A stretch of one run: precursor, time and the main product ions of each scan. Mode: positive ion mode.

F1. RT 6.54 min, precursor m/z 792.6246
184.0737 100
605.5484 8
606.5530 12
607.5566 53
651.5343 62
734.5686 84

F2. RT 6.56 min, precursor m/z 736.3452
124.9998 5
184.0735 100
185.0765 24
186.0778 7

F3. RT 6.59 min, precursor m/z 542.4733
225.0132 8
243.1927 9
283.2255 17
299.2592 15
325.2699 5
339.2940 16
507.3431 22
507.4392 100
525.4531 8

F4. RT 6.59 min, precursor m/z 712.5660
277.2226 7
325.2730 4
376.2638 26
381.3037 9
383.3093 26
439.3023 15
461.3617 7
467.3408 7
489.4036 5
493.3968 5
495.4392 8
505.4032 13
549.4929 14
563.5117 13
573.5008 6
659.5498 8
661.5383 6
712.5637 100

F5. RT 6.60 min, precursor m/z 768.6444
184.0736 100
627.5284 25
766.1488 4

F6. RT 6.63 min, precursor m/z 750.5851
337.2701 6
339.2911 9
361.2715 13
362.2423 13
362.2759 6
363.2880 17
364.2634 21
386.2769 14
387.2917 34
388.2684 8
389.3026 38
451.3051 27
453.3215 30
601.5182 41
601.5571 12
609.5226 100
619.5226 8
715.5552 6

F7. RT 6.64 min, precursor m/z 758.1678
125.0016 5
184.0721 100

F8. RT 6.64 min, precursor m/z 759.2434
124.9995 5
184.0733 100
185.0750 14

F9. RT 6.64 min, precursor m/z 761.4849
125.0000 7
184.0735 100
185.0757 31
759.1729 11

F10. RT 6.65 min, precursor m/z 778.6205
277.2138 20
385.2732 4
387.2757 4
465.3671 9
467.3730 21
505.3503 40
505.3705 8
533.3883 6
589.4786 41
606.4869 4
609.5316 22
610.5267 4
637.5089 13
719.4338 15
743.5949 11
760.5871 5
761.5919 100
761.6279 15

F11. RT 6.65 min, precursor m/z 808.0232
86.0982 7
166.0608 5
184.0679 20
184.0750 34
184.0877 26
225.1022 11
421.2924 16
466.2668 25
489.3649 34
494.3987 76
496.4191 8
527.3767 26
551.3692 27
747.4966 21
754.6388 31
772.6290 100
789.6002 32

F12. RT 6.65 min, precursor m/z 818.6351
184.0725 20
677.5502 14
760.5837 100

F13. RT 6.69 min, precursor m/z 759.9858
124.9995 4
184.0731 100
185.0759 20
186.0792 7

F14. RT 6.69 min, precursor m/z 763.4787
184.0732 100
185.0756 34
186.0770 26
763.4748 7

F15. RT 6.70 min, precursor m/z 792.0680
184.0750 17
185.0817 4
605.5452 13
606.5511 100
651.5349 46

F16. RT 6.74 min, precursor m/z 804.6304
184.0732 5
277.2151 18
491.3717 10
493.3843 30
505.3507 41
507.3313 7
507.3636 9
521.3353 4
547.4785 4
599.5004 6
605.5524 12
615.4956 44
619.5609 5
746.5604 5
786.5944 11
787.6072 100

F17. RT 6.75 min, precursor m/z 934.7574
277.2140 12
293.2108 44
521.3450 12
545.3854 11
561.3747 11
587.4619 10
589.4814 53
605.4765 88
606.4816 12
607.4843 15
643.4561 89
661.4525 18
775.5726 42
799.6084 17
865.6894 19
881.6827 67
899.6956 100
916.7195 13

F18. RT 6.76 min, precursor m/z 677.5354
177.1263 4
189.1231 6
201.1807 4
277.2131 28
293.2109 5
383.3162 65
395.2591 3
421.2881 31
421.3176 8
505.3825 28
579.5493 20
589.4868 40
590.6453 10
659.5110 4
659.5581 11
677.5334 100

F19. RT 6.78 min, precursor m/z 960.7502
293.2111 8
491.3717 5
545.3878 5
613.4805 5
615.4990 11
631.4899 18
643.4547 15
777.6007 5
785.5980 3
791.6144 6
801.5891 8
825.6250 5
873.7098 4
891.7051 16
907.7005 18
925.7098 19
942.7417 6
960.7457 100

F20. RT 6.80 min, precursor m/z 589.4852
243.2015 5
252.2691 18
264.2677 100
282.2762 18
571.4690 8
571.4985 5
589.4815 92

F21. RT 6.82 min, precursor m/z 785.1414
184.0740 100
184.0949 21
185.0748 5
609.4855 12

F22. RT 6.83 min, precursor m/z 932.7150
275.2003 3
293.2101 25
587.4639 5
587.5086 2
603.4595 6
605.4788 49
629.4833 2
641.4360 2
643.4592 4
659.4518 43
775.5698 3
863.6796 6
879.6761 4
881.6954 3
897.6740 28
897.7076 9
915.6977 8
932.7180 100

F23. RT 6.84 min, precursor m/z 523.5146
67.0561 2
71.0907 2
83.0877 2
95.0855 2
122.0996 3
123.1181 3
135.1180 2
184.1965 2
255.2753 2
264.2689 14
265.2701 33
266.2746 34
267.2764 14
282.2831 5
284.2845 5
286.2393 2
505.5176 8
523.5178 100

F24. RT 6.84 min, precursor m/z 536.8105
147.0647 23
190.9927 11
207.0364 10
221.0830 19
265.0237 13
281.0481 100
281.0685 10
282.0511 15
298.2766 15
299.0620 15
326.9707 31
341.0211 44
342.0146 11
415.0319 46
503.1000 71
518.4936 45
519.1356 47
520.5114 18

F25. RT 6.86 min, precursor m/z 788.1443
124.9995 5
184.0727 100
185.0753 15

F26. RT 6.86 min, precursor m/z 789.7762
184.0727 100
185.0756 45
186.0771 31
187.0802 4
600.5065 5
604.5342 5
787.1108 7

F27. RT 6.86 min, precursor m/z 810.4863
124.9996 6
184.0730 100
808.0301 11

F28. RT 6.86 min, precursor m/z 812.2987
124.9997 6
184.0723 100
185.0751 15
810.5983 18

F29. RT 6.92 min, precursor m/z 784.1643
184.0733 100
185.0786 7
439.3795 6
579.5311 5
628.5394 10
765.5701 12

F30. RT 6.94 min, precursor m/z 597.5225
95.0868 7
121.1026 6
246.2256 7
263.2362 11
264.2378 9
293.2853 15
299.2221 73
300.2252 68
379.2827 33
380.2870 69
407.3141 49
408.3209 100
491.4063 13
492.4117 94
505.4350 7
520.4434 38
580.4643 7
595.5876 8

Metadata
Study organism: Homo sapiens/Rattus norvegicus
Run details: method: QTOF positive mode
Data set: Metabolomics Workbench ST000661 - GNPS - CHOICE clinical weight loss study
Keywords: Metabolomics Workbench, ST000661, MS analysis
